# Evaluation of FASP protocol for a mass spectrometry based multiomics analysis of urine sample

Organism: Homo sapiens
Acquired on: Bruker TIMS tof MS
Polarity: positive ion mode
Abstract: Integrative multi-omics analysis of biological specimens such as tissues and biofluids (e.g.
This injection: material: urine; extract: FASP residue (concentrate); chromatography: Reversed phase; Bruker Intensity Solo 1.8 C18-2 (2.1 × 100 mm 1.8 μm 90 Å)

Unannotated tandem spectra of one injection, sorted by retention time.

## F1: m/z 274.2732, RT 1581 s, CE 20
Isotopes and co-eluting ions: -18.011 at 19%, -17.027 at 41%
- major (>25%): 57.069	132.902	179.969	214.994
- moderate (5-25%): 167.040	180.008	257.259	262.890

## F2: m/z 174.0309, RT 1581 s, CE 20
- major (>25%): 56.963	72.936
- moderate (5-25%): 81.167

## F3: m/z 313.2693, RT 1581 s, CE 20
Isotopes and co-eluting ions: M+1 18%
- major (>25%): 120.951	134.968	191.954	278.925	287.071

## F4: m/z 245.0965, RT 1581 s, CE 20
- major (>25%): 45.034	55.053	57.071	117.961	131.059	245.095
- moderate (5-25%): 43.470	68.366	68.746	85.700	106.300	112.273	143.241	165.747	175.118	190.185	242.982

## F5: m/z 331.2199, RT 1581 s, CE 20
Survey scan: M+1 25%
- major (>25%): 41.039	43.053	71.929	85.099	98.103	121.062	130.975	137.067	150.912	162.996	209.965	210.969	232.919	331.220
- moderate (5-25%): 54.990	57.068	59.972	123.124	203.202	218.952	228.982	255.120	258.268

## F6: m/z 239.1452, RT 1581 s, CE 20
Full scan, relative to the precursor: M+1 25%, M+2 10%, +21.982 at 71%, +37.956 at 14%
- major (>25%): 41.041	45.034	56.941	129.970
- moderate (5-25%): 134.019	190.819

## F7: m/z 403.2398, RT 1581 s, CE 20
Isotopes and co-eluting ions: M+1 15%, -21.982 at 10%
- major (>25%): 73.027	91.052	403.241
- moderate (5-25%): 149.013	215.236	347.338	379.143	400.724

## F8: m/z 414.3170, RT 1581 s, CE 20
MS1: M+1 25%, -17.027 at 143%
- major (>25%): 57.069	165.088	246.044	248.050	271.153	272.157
- moderate (5-25%): 76.872	79.008	400.730

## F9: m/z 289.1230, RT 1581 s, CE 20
- major (>25%): 178.910	189.124	289.125
- moderate (5-25%): 64.980	247.150

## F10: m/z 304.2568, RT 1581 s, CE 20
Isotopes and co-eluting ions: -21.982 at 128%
- major (>25%): 43.054	57.072	170.993	202.927
- moderate (5-25%): 71.032

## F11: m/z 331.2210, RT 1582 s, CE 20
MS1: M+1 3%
- major (>25%): 43.056	69.070	130.975	132.902	148.923	169.923	177.930	178.919	184.940	211.938	232.992	244.973	257.016	331.223
- moderate (5-25%): 55.933	72.002	190.138	210.855	211.126	297.784	302.965	313.272

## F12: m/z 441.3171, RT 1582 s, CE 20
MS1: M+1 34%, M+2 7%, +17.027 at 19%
- major (>25%): 45.034	57.069	61.039	73.027	133.085	142.945	150.965	280.008	291.230	292.228	362.839
- moderate (5-25%): 102.873	305.201	358.853	381.037

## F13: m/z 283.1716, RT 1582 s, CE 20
- major (>25%): 42.209	43.017	45.033	46.065	55.054	69.070	73.028	130.942	167.916	222.043
- moderate (5-25%): 41.050	42.005	64.697	71.024	93.457	98.046	114.563	132.955	144.266	151.498	194.817	207.020	272.352

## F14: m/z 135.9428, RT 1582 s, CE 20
- major (>25%): 52.317	62.603	72.937	81.342	86.212	120.061

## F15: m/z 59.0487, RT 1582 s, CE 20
- major (>25%): 41.180	46.266	49.209

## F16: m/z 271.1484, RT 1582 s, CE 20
- major (>25%): 41.039
- moderate (5-25%): 133.830	142.029

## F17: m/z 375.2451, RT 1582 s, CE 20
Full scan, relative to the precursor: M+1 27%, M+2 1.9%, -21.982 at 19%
- major (>25%): 375.247
- moderate (5-25%): 83.021	198.927	249.104	333.857
- minor (<5%): 91.102	273.315	281.896	298.775

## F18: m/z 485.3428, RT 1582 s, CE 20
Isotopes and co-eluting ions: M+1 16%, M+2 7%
- major (>25%): 45.033	104.057	133.084	221.142	275.998
- moderate (5-25%): 127.166	136.888	222.104	254.884	438.868	452.091

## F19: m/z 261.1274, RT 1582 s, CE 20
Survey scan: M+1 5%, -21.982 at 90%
- major (>25%): 69.014	169.001	209.164	261.128

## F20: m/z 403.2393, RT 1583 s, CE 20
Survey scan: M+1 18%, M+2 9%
- major (>25%): 253.111	403.238
- moderate (5-25%): 59.041	289.355

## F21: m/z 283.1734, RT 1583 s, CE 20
- major (>25%): 44.013	45.033	53.939	55.054	57.071	67.054	85.064	137.132	138.961	149.046	163.149	267.667
- moderate (5-25%): 42.028	54.846	58.507	91.186	120.354	156.790	197.083	204.245	228.942	265.404

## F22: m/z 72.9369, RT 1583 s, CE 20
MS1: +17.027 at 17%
- major (>25%): 55.936
- moderate (5-25%): 42.754

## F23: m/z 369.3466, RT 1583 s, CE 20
- major (>25%): 44.013	45.034	55.053	57.070	121.063	159.114	198.053	287.271
- moderate (5-25%): 41.014	203.177	288.009	294.020

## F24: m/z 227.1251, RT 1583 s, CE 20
- major (>25%): 45.034
- moderate (5-25%): 44.165	63.810	69.656	150.600	153.424	215.651	221.428

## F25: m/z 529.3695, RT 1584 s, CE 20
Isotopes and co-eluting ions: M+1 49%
- major (>25%): 42.041	177.113	189.910	315.175	400.825
- moderate (5-25%): 71.914	114.133	122.875	123.096	136.818	153.996	238.917	261.297	359.935	467.778	477.289

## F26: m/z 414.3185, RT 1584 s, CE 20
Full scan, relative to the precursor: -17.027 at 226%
- major (>25%): 46.028	57.070	175.899	177.109	262.947	267.015	323.228	343.894
- moderate (5-25%): 99.133	126.161	165.877	182.059	194.194	229.039	262.040	324.277	353.255	371.140

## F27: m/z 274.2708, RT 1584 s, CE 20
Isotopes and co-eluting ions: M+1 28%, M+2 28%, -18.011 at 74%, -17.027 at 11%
- major (>25%): 45.033	139.914	175.021	182.949	212.994	233.226	274.272
- moderate (5-25%): 40.048

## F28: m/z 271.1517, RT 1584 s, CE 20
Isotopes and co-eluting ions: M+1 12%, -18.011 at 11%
- major (>25%): 45.042	55.934	56.048	150.936
- moderate (5-25%): 67.880	157.202	234.102

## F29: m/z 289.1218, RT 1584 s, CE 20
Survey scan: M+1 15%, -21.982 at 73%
- major (>25%): 56.056	132.902	196.968	289.122
- moderate (5-25%): 81.970	97.014	135.069	148.115	224.756

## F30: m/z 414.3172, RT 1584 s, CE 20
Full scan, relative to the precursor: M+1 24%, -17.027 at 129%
- major (>25%): 45.034	45.041	57.070	121.062	228.043	271.156	306.884	391.260
- moderate (5-25%): 226.049	252.136	333.736	337.145	400.145	402.236
